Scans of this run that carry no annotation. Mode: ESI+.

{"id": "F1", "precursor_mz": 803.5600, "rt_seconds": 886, "ions": {"126.1233": 4, "128.8349": 4, "184.0736": 62, "198.8012": 4, "219.1744": 100, "220.1778": 83, "221.1810": 18, "392.8033": 5, "448.6700": 4, "458.0929": 5, "600.8497": 4, "715.4338": 8, "716.4300": 23, "728.6102": 4, "753.1700": 4}}

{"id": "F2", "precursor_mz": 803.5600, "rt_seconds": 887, "ions": {"203.1180": 7, "204.1316": 5, "219.1778": 100, "220.1645": 87, "221.1597": 18, "715.5546": 9, "729.6932": 4, "730.5132": 9, "784.9981": 7, "785.9880": 21, "786.6540": 26}}

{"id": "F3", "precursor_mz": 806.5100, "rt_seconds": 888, "ions": {"241.1497": 9, "370.1583": 53, "588.3643": 100}}

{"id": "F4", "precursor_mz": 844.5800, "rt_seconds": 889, "ions": {"221.9161": 29, "562.3303": 34, "584.3823": 19, "645.5992": 30, "659.6453": 31, "714.6351": 20, "724.5847": 94, "743.6067": 33, "756.9045": 27, "757.6284": 18, "784.2351": 41, "785.4621": 36, "800.6108": 20, "825.9037": 43, "826.6711": 62, "827.5980": 24, "833.4308": 17, "844.5881": 100}}

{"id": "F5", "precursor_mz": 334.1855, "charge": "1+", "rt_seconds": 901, "ions": {"81.1044": 8, "97.0543": 18, "99.1134": 25, "101.0782": 26, "111.0757": 7, "113.1351": 16, "125.1516": 8, "149.1477": 19, "157.1039": 13, "167.2108": 9, "169.1543": 32, "171.0953": 13, "257.1239": 11, "292.3507": 8, "299.2224": 9, "306.2679": 9, "316.1738": 65, "317.1307": 100}}

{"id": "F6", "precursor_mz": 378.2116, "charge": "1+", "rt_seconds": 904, "ions": {"100.9535": 28, "109.0846": 22, "111.1306": 31, "113.1226": 43, "115.1353": 32, "123.1285": 37, "137.0569": 21, "141.1523": 26, "157.1839": 35, "171.1972": 11, "227.1628": 11, "248.2176": 47, "319.6749": 14, "320.3662": 16, "343.2551": 23, "359.4045": 32, "360.3443": 100, "361.3427": 39}}

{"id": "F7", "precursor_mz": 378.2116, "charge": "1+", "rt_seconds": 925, "ions": {"97.1155": 43, "99.0953": 63, "101.0374": 24, "109.1455": 18, "111.1405": 31, "113.0441": 51, "115.1365": 49, "137.1576": 27, "141.1208": 41, "142.1146": 18, "157.2065": 48, "231.2081": 16, "248.1627": 39, "290.3226": 14, "318.2922": 27, "319.3029": 16, "360.2874": 100, "361.2299": 67}}

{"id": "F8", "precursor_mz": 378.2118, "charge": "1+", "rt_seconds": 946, "ions": {"95.1317": 24, "99.0924": 57, "101.1257": 32, "111.1132": 32, "113.1536": 43, "115.0663": 51, "125.1140": 26, "140.9905": 36, "157.1347": 25, "159.1138": 21, "231.1785": 26, "248.1715": 33, "318.3534": 28, "320.3236": 25, "342.2314": 22, "359.3742": 22, "360.2848": 100, "361.2590": 85}}

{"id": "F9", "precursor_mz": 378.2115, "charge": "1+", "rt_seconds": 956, "ions": {"95.0788": 35, "97.1183": 55, "99.0644": 65, "101.0535": 44, "111.1245": 19, "113.1298": 57, "115.0617": 40, "123.0353": 50, "141.1674": 52, "142.1048": 17, "157.1081": 32, "195.1454": 16, "248.1314": 40, "290.2604": 19, "318.2555": 36, "343.1888": 16, "360.3004": 99, "361.1916": 100}}

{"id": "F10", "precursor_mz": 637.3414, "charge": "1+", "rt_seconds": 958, "ions": {"311.2092": 5, "337.2497": 5, "353.2665": 6, "367.2881": 12, "375.1615": 41, "385.2870": 5, "417.2773": 4, "431.2341": 100, "581.3716": 13}}

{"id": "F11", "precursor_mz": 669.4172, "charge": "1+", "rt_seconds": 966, "ions": {"267.1971": 21, "308.2154": 91, "309.2401": 73, "311.2725": 23, "325.2032": 21, "353.1028": 18, "361.4379": 37, "362.1654": 20, "411.4048": 26, "423.1999": 21, "495.3630": 22, "539.3619": 53, "553.3589": 23, "571.4976": 25, "581.4304": 19, "609.4018": 36, "611.4639": 100, "651.4956": 84}}

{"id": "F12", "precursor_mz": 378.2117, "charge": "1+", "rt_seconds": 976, "ions": {"111.1415": 55, "113.1171": 51, "115.1466": 45, "123.1443": 34, "125.0956": 12, "155.1080": 12, "157.1671": 42, "231.1622": 15, "237.2944": 12, "248.2262": 34, "290.2896": 30, "317.2387": 13, "318.2584": 17, "343.2142": 21, "349.3777": 15, "359.4213": 53, "360.3575": 100, "361.3042": 49}}

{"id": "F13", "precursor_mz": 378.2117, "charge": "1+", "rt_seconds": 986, "ions": {"99.1112": 75, "100.9929": 39, "109.1452": 21, "113.0608": 44, "115.1130": 52, "125.0109": 15, "137.1690": 18, "139.1695": 26, "141.0933": 47, "157.1354": 39, "159.0294": 18, "248.1333": 50, "277.1862": 14, "318.3171": 17, "342.2590": 24, "359.3272": 40, "360.2893": 100, "361.2445": 64}}

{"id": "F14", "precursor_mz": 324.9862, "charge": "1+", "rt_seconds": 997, "ions": {"109.1085": 7, "123.1447": 14, "155.1455": 8, "193.2251": 10, "195.1461": 8, "209.2453": 7, "223.1620": 6, "237.1425": 14, "251.2176": 7, "253.2662": 8, "263.1696": 10, "264.2900": 7, "265.1178": 13, "267.2585": 13, "279.2370": 25, "289.2520": 12, "306.2839": 28, "307.2908": 100}}

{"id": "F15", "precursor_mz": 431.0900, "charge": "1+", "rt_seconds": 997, "ions": {"147.0659": 9, "149.0450": 52, "150.0439": 9, "151.0417": 13, "167.0556": 8, "225.0432": 8, "325.9874": 5, "326.9845": 7, "341.0180": 32, "342.0185": 62, "343.0159": 100, "359.0289": 30, "360.0294": 59, "361.0266": 94, "431.0875": 11}}

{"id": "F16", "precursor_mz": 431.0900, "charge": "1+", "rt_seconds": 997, "ions": {"341.0742": 29, "342.0780": 61, "343.0792": 100, "359.0359": 8, "360.0388": 16, "361.0172": 28}}

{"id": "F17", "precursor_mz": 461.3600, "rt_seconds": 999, "ions": {"141.1460": 74, "149.0630": 16, "289.1965": 100, "293.1857": 6, "302.7095": 24, "303.3297": 79, "307.1968": 41, "321.2668": 53, "401.2885": 5, "415.4034": 7, "426.5189": 5, "443.4609": 9, "445.0977": 32}}

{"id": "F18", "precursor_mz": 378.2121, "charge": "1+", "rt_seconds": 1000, "ions": {"111.1482": 39, "115.0907": 50, "123.0907": 27, "125.0600": 9, "141.1574": 14, "153.0941": 9, "155.1728": 13, "157.1118": 26, "231.1990": 13, "248.1383": 28, "289.2658": 9, "342.3933": 15, "343.0473": 11, "350.3574": 10, "359.3416": 40, "360.2979": 100, "361.1974": 63, "369.4352": 9}}

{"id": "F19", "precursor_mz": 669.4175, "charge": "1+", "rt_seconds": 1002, "ions": {"283.2323": 6, "311.3324": 5, "425.2852": 6, "495.3376": 4, "539.3333": 7, "545.5714": 7, "549.5806": 11, "555.3083": 7, "571.4669": 100, "609.4293": 7, "611.3912": 92, "651.5143": 15, "652.5365": 6}}

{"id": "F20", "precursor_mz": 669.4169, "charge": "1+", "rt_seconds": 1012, "ions": {"311.3499": 10, "335.2954": 7, "381.2731": 5, "481.4962": 5, "539.4485": 10, "543.5885": 13, "544.4797": 46, "545.5590": 43, "549.6092": 14, "571.5988": 100, "581.3875": 5, "593.5377": 5, "609.5403": 6, "611.3857": 49, "613.5392": 5, "650.7479": 7, "651.6658": 23, "652.4872": 7}}

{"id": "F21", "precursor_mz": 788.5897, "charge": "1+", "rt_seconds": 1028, "ions": {"601.5637": 13, "602.6084": 16, "603.5748": 88, "730.5416": 100}}

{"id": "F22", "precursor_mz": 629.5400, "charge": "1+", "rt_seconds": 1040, "ions": {"203.1987": 4, "269.2563": 6, "270.2606": 6, "342.3315": 100, "343.2692": 14}}

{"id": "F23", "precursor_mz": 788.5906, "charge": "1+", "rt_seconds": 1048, "ions": {"602.7241": 4, "603.6266": 100, "647.6374": 20, "730.6688": 25}}

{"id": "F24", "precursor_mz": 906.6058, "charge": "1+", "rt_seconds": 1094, "ions": {"256.1742": 20, "286.9436": 72, "341.1259": 26, "355.3159": 24, "390.2404": 20, "429.2866": 43, "592.2277": 27, "600.4330": 18, "662.5490": 19, "722.6994": 30, "846.0161": 38, "846.6771": 100, "847.6708": 75, "848.6173": 28, "860.6202": 24, "871.5627": 24, "888.5657": 71, "889.5022": 33}}

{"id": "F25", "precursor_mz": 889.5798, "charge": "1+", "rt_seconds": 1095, "ions": {"605.4642": 5, "629.6364": 100, "758.6866": 11, "804.6822": 15, "829.5579": 4, "871.6117": 12}}

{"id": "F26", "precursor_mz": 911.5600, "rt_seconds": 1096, "ions": {"283.0035": 47, "629.6590": 24, "651.6346": 100, "669.6404": 5}}

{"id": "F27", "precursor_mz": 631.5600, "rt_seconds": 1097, "ions": {"145.0826": 19, "173.1353": 14, "177.1568": 36, "178.1591": 20, "187.1395": 14, "189.1627": 15, "267.2800": 28, "268.2414": 21, "271.2654": 40, "272.2260": 39, "289.2531": 18, "290.3022": 16, "341.3199": 77, "342.3065": 89, "345.2841": 76, "346.3033": 100, "556.5023": 23, "631.5676": 79}}

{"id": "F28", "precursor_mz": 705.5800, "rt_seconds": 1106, "ions": {"184.0864": 100, "185.0901": 31, "186.0780": 12, "686.6899": 4, "687.6572": 15}}

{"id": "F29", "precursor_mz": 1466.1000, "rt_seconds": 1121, "ions": {"733.0060": 100, "733.7367": 65, "734.5432": 23, "746.7567": 10, "747.7229": 12, "916.7928": 5}}

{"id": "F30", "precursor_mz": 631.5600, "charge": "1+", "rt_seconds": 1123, "ions": {"271.2847": 6, "272.2875": 7, "341.3506": 86, "342.3116": 100, "343.3101": 14}}

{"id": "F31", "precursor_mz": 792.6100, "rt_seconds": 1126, "ions": {"146.9818": 65, "184.0734": 100, "282.0438": 5, "476.3146": 16, "478.3317": 10, "549.4875": 25, "571.4695": 27, "574.2805": 10, "587.5042": 17, "609.4865": 91, "651.5295": 11, "695.4613": 22, "711.4168": 8, "733.4808": 39, "754.5352": 23, "765.4718": 11, "770.4980": 24}}

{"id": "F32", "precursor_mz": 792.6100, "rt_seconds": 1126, "ions": {"609.6523": 13, "651.6365": 8, "732.6600": 9, "733.6328": 72, "734.6478": 100, "754.6473": 27, "755.6972": 9, "765.6589": 4}}

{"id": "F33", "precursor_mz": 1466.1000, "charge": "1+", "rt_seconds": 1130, "ions": {"732.6788": 81, "733.6608": 100, "734.6628": 34, "746.6739": 10, "747.6799": 16, "916.7817": 6}}

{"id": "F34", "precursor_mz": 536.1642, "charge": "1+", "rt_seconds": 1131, "ions": {"147.0659": 10, "149.0450": 58, "167.0556": 9, "221.0847": 15, "223.0639": 13, "239.0952": 5, "281.0515": 100, "299.0621": 91, "326.9663": 11, "341.0182": 15, "344.9770": 21, "359.0290": 14, "415.0373": 57}}

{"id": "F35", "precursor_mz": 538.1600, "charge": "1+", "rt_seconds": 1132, "ions": {"147.0660": 15, "149.0451": 97, "151.0417": 24, "221.0845": 17, "281.0514": 89, "282.0518": 43, "283.0487": 99, "299.0620": 81, "300.0624": 41, "301.0594": 95, "328.9635": 18, "343.0159": 20, "344.9767": 14, "346.9742": 30, "361.0269": 18, "415.0374": 14, "416.0371": 18, "417.0356": 100}}

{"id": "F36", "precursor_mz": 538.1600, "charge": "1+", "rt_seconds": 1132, "ions": {"281.0807": 9, "282.0926": 5, "283.0739": 13, "299.0115": 4, "301.1382": 6, "504.3838": 6, "505.1750": 48, "520.2972": 16, "521.1933": 100}}

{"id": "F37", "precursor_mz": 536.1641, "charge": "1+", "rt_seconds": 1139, "ions": {"147.0657": 11, "149.0450": 62, "167.0555": 10, "221.0846": 14, "223.0637": 12, "225.0432": 5, "239.0950": 5, "281.0513": 100, "299.0620": 95, "326.9661": 11, "341.0177": 15, "344.9768": 23, "359.0290": 15, "415.0371": 60}}

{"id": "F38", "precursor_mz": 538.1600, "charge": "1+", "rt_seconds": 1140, "ions": {"147.0657": 17, "149.0449": 91, "151.0415": 23, "221.0846": 20, "223.0655": 14, "281.0512": 90, "282.0520": 36, "283.0485": 98, "299.0619": 79, "300.0615": 42, "301.0591": 89, "328.9635": 16, "343.0154": 20, "346.9739": 26, "361.0259": 18, "415.0367": 13, "416.0366": 15, "417.0350": 100}}

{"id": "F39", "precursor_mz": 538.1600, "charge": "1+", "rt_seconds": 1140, "ions": {"281.1117": 7, "283.1117": 13, "299.1699": 4, "301.0574": 5, "504.4733": 5, "505.1716": 43, "521.1539": 100}}

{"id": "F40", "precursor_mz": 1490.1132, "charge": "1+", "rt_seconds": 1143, "ions": {"732.6671": 87, "746.6781": 13, "758.6695": 100, "772.6626": 14, "915.7018": 5, "941.7167": 6, "1431.2156": 4}}

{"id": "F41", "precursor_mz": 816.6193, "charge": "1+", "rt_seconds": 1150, "ions": {"629.6230": 14, "630.6563": 16, "631.6495": 100, "675.7095": 13, "758.6842": 17}}

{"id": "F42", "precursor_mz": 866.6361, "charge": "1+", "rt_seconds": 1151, "ions": {"582.3326": 7, "681.6332": 72, "734.7243": 10, "735.7611": 18, "781.6569": 7, "808.6689": 100}}

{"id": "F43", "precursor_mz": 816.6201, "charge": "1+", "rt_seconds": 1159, "ions": {"630.6714": 6, "631.6558": 45, "675.6516": 11, "758.7422": 100}}

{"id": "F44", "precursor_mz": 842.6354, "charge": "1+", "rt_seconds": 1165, "ions": {"655.7499": 5, "656.6671": 8, "657.7391": 32, "659.7178": 5, "782.9311": 6, "783.7021": 26, "784.7603": 100}}

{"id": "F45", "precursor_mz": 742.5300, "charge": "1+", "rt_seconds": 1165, "ions": {"109.1018": 4, "146.9818": 100, "184.0734": 42, "185.0766": 6, "313.2747": 7, "314.2766": 9, "315.2813": 5, "537.4882": 54, "559.4695": 47, "600.5082": 4, "601.5102": 21, "683.4631": 13, "742.5333": 6}}

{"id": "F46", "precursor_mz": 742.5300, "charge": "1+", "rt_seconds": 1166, "ions": {"599.6574": 10, "600.6658": 19, "601.6259": 100, "683.5900": 21}}

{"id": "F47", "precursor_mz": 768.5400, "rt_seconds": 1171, "ions": {"585.5920": 5, "625.6174": 10, "626.6419": 36, "627.6088": 100, "709.5416": 26}}

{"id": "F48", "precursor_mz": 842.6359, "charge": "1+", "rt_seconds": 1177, "ions": {"655.7042": 12, "656.7222": 18, "657.6871": 100, "659.6960": 7, "696.5339": 4, "701.6099": 6, "782.5456": 5, "783.6347": 27, "784.6664": 32}}

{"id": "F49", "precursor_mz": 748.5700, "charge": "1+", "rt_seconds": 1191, "ions": {"184.0840": 100, "185.0574": 18, "186.0520": 4, "364.2999": 9, "623.5840": 24, "624.5958": 24}}

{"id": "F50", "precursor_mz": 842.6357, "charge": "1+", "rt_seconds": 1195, "ions": {"655.7055": 4, "656.6489": 7, "657.6005": 100, "701.5616": 19, "783.6262": 5, "784.6742": 62}}

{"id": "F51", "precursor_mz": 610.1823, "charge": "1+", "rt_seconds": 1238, "ions": {"149.0451": 15, "221.0847": 30, "239.0953": 11, "266.9993": 8, "281.0516": 18, "285.0100": 25, "299.0622": 17, "344.9773": 4, "355.0705": 100, "400.9853": 15, "415.0373": 11, "418.9957": 6}}

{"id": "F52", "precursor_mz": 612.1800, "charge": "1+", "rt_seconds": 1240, "ions": {"221.0935": 6, "281.0786": 5, "355.1003": 83, "356.0992": 74, "357.0838": 100, "372.1048": 4, "373.0959": 5, "579.1411": 7, "595.2332": 4}}

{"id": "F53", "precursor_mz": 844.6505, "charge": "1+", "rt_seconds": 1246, "ions": {"478.4315": 7, "504.4628": 13, "505.4246": 5, "658.7690": 5, "659.7672": 26, "661.7419": 7, "703.6852": 41, "781.6372": 7, "784.6792": 24, "785.6860": 41, "786.7370": 100}}

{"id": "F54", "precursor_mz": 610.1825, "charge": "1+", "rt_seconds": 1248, "ions": {"149.0450": 16, "221.0846": 28, "239.0953": 11, "266.9993": 7, "281.0514": 19, "285.0099": 26, "299.0622": 17, "344.9764": 5, "355.0704": 100, "400.9853": 14, "415.0370": 10, "418.9962": 6}}

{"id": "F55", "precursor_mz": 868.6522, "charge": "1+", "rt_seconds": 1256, "ions": {"504.3425": 27, "586.4719": 10, "683.6340": 65, "783.5847": 7, "808.7516": 28, "809.7231": 14, "810.6628": 100}}

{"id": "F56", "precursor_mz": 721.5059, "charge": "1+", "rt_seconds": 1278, "ions": {"184.1374": 30, "473.5557": 11, "516.3796": 15, "574.5312": 12, "575.4628": 34, "578.6469": 25, "579.6673": 61, "580.7626": 100, "591.6667": 24, "596.7217": 16, "597.6665": 31, "617.6643": 10, "622.5558": 11, "659.8572": 14, "661.6185": 35, "663.4848": 15, "703.6523": 50, "704.7747": 12}}

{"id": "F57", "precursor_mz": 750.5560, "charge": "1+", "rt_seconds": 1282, "ions": {"184.0607": 100, "185.0543": 21, "625.6013": 18, "626.6075": 15, "651.6312": 7, "663.6762": 4}}

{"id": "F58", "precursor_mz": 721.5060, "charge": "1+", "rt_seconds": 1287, "ions": {"184.0054": 39, "185.1231": 16, "335.0784": 9, "463.2074": 8, "465.2727": 8, "578.7979": 30, "579.6508": 7, "580.5638": 100, "581.3184": 7, "591.4458": 21, "596.6617": 23, "597.6171": 18, "661.8620": 23, "663.6542": 8, "687.4719": 9, "699.8281": 9, "703.5885": 25, "704.9077": 16}}

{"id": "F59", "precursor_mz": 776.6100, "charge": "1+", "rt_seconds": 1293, "ions": {"184.0504": 100, "185.0186": 18, "651.5883": 13, "652.5738": 7}}

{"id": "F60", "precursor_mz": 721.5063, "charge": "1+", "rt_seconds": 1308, "ions": {"184.0747": 100, "185.0331": 8, "465.4937": 11, "477.2674": 8, "491.4800": 8, "533.4454": 8, "535.4144": 10, "574.8021": 13, "580.7288": 19, "591.3914": 27, "607.3109": 9, "623.6921": 10, "661.5766": 34, "663.6595": 20, "675.7676": 8, "677.6453": 8, "703.6107": 31, "704.6728": 13}}

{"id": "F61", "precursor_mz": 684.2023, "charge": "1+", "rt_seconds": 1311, "ions": {"147.0661": 6, "149.0452": 36, "207.0329": 7, "221.0849": 48, "223.0643": 8, "225.0435": 35, "239.0955": 19, "266.9996": 8, "281.0518": 19, "285.0103": 27, "299.0625": 18, "341.0186": 100, "355.0710": 66, "359.0293": 97, "400.9857": 18, "418.9963": 7, "429.0895": 33, "475.0047": 7}}

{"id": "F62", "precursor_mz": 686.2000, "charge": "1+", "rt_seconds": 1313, "ions": {"149.0450": 60, "221.0847": 73, "223.0799": 23, "225.0436": 52, "239.0953": 26, "285.0097": 32, "299.0621": 23, "341.0178": 93, "342.0186": 52, "343.0159": 98, "355.0706": 72, "356.0712": 38, "357.0679": 70, "359.0289": 92, "360.0294": 59, "361.0263": 100, "429.0893": 28, "431.0879": 49}}

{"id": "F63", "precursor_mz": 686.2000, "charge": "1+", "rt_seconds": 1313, "ions": {"341.0396": 9, "342.0317": 5, "343.0029": 10, "355.0503": 14, "356.0723": 9, "357.0668": 17, "360.9686": 4, "429.1132": 45, "430.1341": 43, "431.0884": 100}}

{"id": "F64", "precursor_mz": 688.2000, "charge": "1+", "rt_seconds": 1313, "ions": {"149.0451": 44, "221.0847": 47, "223.0811": 40, "225.0436": 34, "341.0177": 34, "342.0183": 40, "343.0159": 100, "344.0161": 38, "345.0142": 28, "357.0680": 64, "358.0684": 32, "359.0320": 41, "360.0287": 37, "361.0271": 90, "362.0269": 42, "363.0245": 33, "431.0879": 36, "433.0859": 28}}

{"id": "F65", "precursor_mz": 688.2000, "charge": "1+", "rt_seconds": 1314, "ions": {"341.0988": 5, "342.0464": 5, "343.0574": 19, "344.1385": 7, "345.1066": 6, "355.1092": 7, "356.1176": 10, "357.0909": 21, "358.0763": 9, "359.0755": 11, "360.8269": 6, "429.1265": 17, "430.1646": 30, "431.1265": 100, "432.0942": 69, "433.0884": 85}}

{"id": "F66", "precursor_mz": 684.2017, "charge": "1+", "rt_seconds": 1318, "ions": {"147.0655": 6, "149.0450": 33, "207.0323": 6, "221.0845": 45, "223.0640": 7, "225.0432": 34, "239.0951": 17, "266.9991": 7, "281.0515": 17, "285.0097": 24, "299.0620": 17, "341.0180": 98, "355.0704": 75, "359.0288": 100, "400.9849": 17, "418.9955": 7, "429.0886": 42, "475.0031": 7}}

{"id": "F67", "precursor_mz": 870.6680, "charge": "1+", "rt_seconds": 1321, "ions": {"153.0357": 25, "170.9135": 24, "192.8266": 30, "279.9747": 27, "304.2304": 28, "312.1650": 31, "343.1416": 31, "385.1274": 31, "499.5887": 26, "506.3568": 62, "525.3155": 29, "528.3460": 100, "629.5963": 24, "641.3018": 26, "684.0466": 23, "685.6108": 39, "687.4567": 29, "760.6586": 25}}

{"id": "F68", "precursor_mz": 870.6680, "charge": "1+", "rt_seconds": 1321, "ions": {"506.5518": 4, "528.3812": 13, "685.7278": 57, "785.8284": 7, "811.4508": 22, "812.7325": 100, "834.7297": 8, "835.7791": 5, "853.1043": 5}}

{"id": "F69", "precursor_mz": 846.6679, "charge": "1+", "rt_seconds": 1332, "ions": {"146.9826": 5, "184.0735": 100, "504.3448": 13, "506.3597": 8, "663.5928": 10, "705.5848": 5}}

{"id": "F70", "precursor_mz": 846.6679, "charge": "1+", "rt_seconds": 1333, "ions": {"184.1615": 5, "504.4563": 10, "661.8357": 14, "705.7106": 66, "786.6979": 14, "787.7601": 19, "788.7769": 100, "810.6513": 9, "811.8436": 5, "828.8804": 5}}

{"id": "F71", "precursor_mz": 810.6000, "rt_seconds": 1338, "ions": {"146.9818": 75, "184.0715": 6, "605.5511": 35, "627.5321": 100, "751.5248": 75, "810.5997": 49}}

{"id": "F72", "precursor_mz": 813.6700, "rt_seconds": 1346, "ions": {"184.0720": 100, "185.1648": 21, "186.1578": 4, "753.7806": 14, "754.8002": 4, "794.9156": 17, "795.8470": 12}}

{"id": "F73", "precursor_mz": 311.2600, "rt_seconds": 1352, "ions": {"81.0997": 15, "83.1001": 10, "95.1292": 13, "107.1177": 5, "109.1232": 10, "111.0787": 16, "121.1069": 25, "123.0763": 18, "125.1291": 10, "135.1066": 24, "137.1213": 13, "139.1374": 6, "149.1795": 12, "163.1430": 7, "219.2589": 87, "237.2309": 100, "255.2262": 6, "293.2197": 12}}

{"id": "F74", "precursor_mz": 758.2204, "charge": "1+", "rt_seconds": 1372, "ions": {"147.0659": 13, "149.0451": 77, "167.0557": 12, "184.0737": 18, "207.0327": 7, "221.0847": 51, "225.0434": 36, "239.0954": 19, "281.0515": 100, "285.0101": 18, "299.0623": 92, "326.9664": 12, "341.0182": 71, "344.9770": 24, "355.0706": 50, "359.0291": 70, "415.0374": 62, "429.0892": 16}}

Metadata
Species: Homo sapiens
Mass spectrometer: LTQ Orbitrap Velos
Study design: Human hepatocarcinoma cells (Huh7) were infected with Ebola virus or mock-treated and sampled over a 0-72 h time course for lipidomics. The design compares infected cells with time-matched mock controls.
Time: 48 h
Extract: chloroform/methanol lipid phase (MPLEx)
Treatment: mock infection (no virus)
Method: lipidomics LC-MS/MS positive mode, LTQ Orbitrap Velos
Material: hepatocarcinoma cell line cells
Dataset: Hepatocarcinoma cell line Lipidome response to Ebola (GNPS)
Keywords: omics, lipidomics, Ebola
